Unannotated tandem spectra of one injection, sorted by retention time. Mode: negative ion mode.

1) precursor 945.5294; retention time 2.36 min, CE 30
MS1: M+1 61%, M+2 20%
1. 722.509	1
2. 753.529	1
3. 753.553	3
4. 754.568	1
5. 762.522	1
6. 871.632	1
7. 885.533	3
8. 885.567	2
9. 909.563	1
10. 945.529	100

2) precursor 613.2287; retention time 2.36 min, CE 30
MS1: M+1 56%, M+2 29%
1. 537.217	100
2. 541.206	7
3. 555.296	13
4. 581.216	83

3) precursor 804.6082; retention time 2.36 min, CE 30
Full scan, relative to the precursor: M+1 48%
1. 281.247	4
2. 728.562	2
3. 730.578	100
4. 804.613	8

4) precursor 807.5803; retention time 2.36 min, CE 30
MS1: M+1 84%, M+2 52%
1. 686.512	19
2. 686.543	19
3. 687.537	12
4. 730.564	39
5. 730.593	28
6. 732.580	19
7. 733.552	86
8. 745.591	13
9. 757.593	15
10. 807.575	100

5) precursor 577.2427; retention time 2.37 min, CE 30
1. 81.036	6
2. 253.089	16
3. 299.046	55
4. 395.169	20
5. 462.293	100
6. 462.311	14
7. 503.389	37
8. 527.240	8
9. 550.310	12
10. 577.245	48

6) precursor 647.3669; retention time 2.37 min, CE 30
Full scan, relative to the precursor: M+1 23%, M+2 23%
1. 199.134	3
2. 464.310	100

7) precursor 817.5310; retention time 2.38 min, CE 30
1. 279.230	3
2. 743.548	100
3. 743.608	2
4. 785.557	7

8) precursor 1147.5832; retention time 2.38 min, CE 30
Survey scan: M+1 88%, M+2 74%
1. 904.659	1
2. 964.608	1
3. 1147.598	100

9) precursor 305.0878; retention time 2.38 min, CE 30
1. 59.014	100

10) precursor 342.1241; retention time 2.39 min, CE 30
1. 57.980	41
2. 59.013	100
3. 95.954	66
4. 96.964	22
5. 115.023	29
6. 159.014	45
7. 161.968	69
8. 168.028	35
9. 168.040	58
10. 194.929	63

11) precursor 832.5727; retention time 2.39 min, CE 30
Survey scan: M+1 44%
1. 418.274	2
2. 711.528	3
3. 744.472	4
4. 755.560	2
5. 758.587	10
6. 758.614	9
7. 770.620	2
8. 780.594	2
9. 800.545	10
10. 832.575	100

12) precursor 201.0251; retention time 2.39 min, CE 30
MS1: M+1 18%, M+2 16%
1. 59.014	100
2. 121.029	3

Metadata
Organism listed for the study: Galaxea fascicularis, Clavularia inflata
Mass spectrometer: ABI Sciex 6600 TripleTOF
Study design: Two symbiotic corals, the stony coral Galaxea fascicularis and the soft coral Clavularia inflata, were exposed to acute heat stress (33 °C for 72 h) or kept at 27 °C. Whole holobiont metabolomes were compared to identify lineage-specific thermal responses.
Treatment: control (27 °C)
Material: whole coral holobiont
Method: HILIC, negative mode
Time: 72 h
Sample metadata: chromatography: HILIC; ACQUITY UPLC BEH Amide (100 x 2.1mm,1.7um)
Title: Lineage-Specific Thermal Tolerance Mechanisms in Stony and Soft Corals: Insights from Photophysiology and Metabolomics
